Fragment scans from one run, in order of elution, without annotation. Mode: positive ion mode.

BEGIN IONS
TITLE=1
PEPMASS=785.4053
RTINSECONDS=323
785.411 999
136.061 127
348.069 104
133.085 54
177.111 24
349.076 22
393.761 18
407.243 15
97.027 14
155.070 14
560.241 12
379.250 11
780.452 11
157.108 10
315.032 10
301.980 10
393.259 10
677.404 10
156.136 9
183.153 9
386.766 9
176.030 9
251.097 9
291.098 9
763.431 9
765.426 9
227.102 9
716.302 9
134.088 8
178.117 8
211.017 8
245.126 8
316.072 8
349.185 8
575.775 8
131.068 8
END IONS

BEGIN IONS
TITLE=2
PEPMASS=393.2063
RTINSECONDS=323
216.101 999
159.091 737
157.064 423
233.128 409
126.102 334
384.749 298
149.023 279
239.185 269
253.167 248
112.086 244
376.236 235
271.133 205
114.092 204
346.213 202
374.142 201
128.106 196
166.087 195
256.212 193
363.738 191
142.085 188
133.084 185
130.065 154
221.160 154
301.232 150
201.055 145
263.203 145
217.104 139
140.083 138
389.164 138
131.048 137
243.048 132
222.159 129
283.221 125
349.184 124
143.068 123
379.250 121
END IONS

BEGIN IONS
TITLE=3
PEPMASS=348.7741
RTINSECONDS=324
100.111 999
114.091 354
128.106 327
142.086 308
343.281 239
156.101 229
227.175 212
199.180 199
340.261 179
348.778 179
230.198 89
185.165 82
101.114 63
213.163 50
END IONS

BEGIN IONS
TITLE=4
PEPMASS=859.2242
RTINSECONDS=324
348.070 999
136.061 738
349.073 109
540.034 77
859.228 53
410.026 42
END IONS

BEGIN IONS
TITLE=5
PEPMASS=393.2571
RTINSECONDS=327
393.260 999
133.086 355
144.077 266
299.214 206
177.112 178
166.089 149
159.091 116
216.102 103
188.071 75
151.075 69
188.103 69
300.204 65
102.067 59
391.194 50
221.138 48
362.728 45
124.080 45
149.022 44
299.716 42
126.102 38
205.099 38
95.059 36
134.026 33
233.129 32
384.747 31
363.733 31
111.043 30
155.099 29
178.115 29
112.086 28
146.093 28
210.117 28
114.090 27
243.172 27
201.053 26
253.165 25
END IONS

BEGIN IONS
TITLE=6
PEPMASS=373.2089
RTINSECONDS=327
142.086 999
114.091 577
229.155 412
326.244 393
213.160 383
133.085 357
121.064 297
222.139 270
188.176 255
201.055 254
100.110 242
343.278 233
185.164 213
227.174 209
159.092 203
202.057 197
120.081 184
144.075 180
188.069 178
112.086 161
118.069 155
130.066 145
166.088 142
170.061 136
134.025 135
197.132 135
279.188 135
143.089 132
130.083 130
298.214 128
211.146 122
199.178 120
370.293 120
100.074 119
213.135 112
171.151 110
END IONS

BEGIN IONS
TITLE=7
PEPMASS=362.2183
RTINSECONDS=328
100.111 999
118.068 312
128.106 280
156.101 262
114.090 241
142.086 194
357.297 188
199.181 152
227.176 149
340.261 120
343.283 87
185.165 84
231.152 70
133.085 69
213.159 67
262.169 63
354.276 59
101.114 54
259.145 54
201.056 50
220.087 46
215.107 42
228.178 40
END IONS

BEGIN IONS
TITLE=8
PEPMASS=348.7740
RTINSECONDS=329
100.111 999
114.091 280
142.086 244
128.106 197
340.261 148
156.102 141
348.779 131
343.281 119
185.165 118
227.177 115
213.160 108
199.180 90
244.213 68
101.114 65
326.244 57
END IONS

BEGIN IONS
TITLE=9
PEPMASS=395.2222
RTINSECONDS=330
392.253 999
133.085 921
392.754 690
393.247 584
144.076 503
166.090 444
177.113 405
299.213 368
188.103 223
188.071 219
300.204 170
299.716 154
159.092 145
124.080 122
102.067 110
221.139 98
122.064 90
210.115 88
199.120 75
300.703 69
134.089 63
205.097 55
155.097 54
243.173 50
270.191 48
253.167 44
114.090 43
149.023 43
112.087 43
395.219 43
155.116 42
278.086 41
217.105 40
130.065 40
135.101 40
END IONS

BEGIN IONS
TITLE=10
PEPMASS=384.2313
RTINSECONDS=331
134.026 999
133.085 342
102.066 199
124.080 141
177.112 126
201.054 119
155.098 114
142.086 110
326.245 102
147.080 102
213.160 90
173.042 87
285.076 87
348.778 85
114.090 84
185.165 51
357.296 51
135.029 50
100.111 50
165.999 46
119.085 40
END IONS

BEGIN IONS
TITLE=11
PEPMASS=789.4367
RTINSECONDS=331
789.442 999
136.061 47
785.411 38
348.072 28
133.085 24
786.419 23
177.112 22
201.053 17
785.489 17
449.191 15
285.073 13
485.205 10
134.024 9
97.028 9
379.759 9
474.202 9
494.228 9
392.251 8
370.053 8
131.130 8
601.161 8
131.048 8
166.048 8
647.218 8
131.069 8
785.542 8
787.422 8
326.174 7
451.269 7
772.849 7
113.060 7
144.098 7
490.201 7
487.230 7
302.153 7
341.065 7
END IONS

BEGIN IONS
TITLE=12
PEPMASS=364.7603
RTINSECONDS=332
118.068 999
100.111 768
134.027 482
357.297 436
142.086 256
114.091 249
364.765 239
128.107 225
156.102 206
343.282 196
231.152 194
173.042 190
199.179 101
230.198 97
217.135 91
227.176 90
259.146 88
358.301 79
201.055 68
340.262 61
119.071 57
285.078 55
101.113 48
213.162 47
354.274 46
END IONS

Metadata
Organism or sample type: Photorhabdus or Xenorhabdus
MS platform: impact
Preparation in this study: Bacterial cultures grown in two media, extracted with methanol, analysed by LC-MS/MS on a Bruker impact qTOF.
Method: Bruker impact qTOF LC-MS/MS
Material: bacterial culture extract
Extract: methanol
Project: PhotoXeno Thai screen
Keywords: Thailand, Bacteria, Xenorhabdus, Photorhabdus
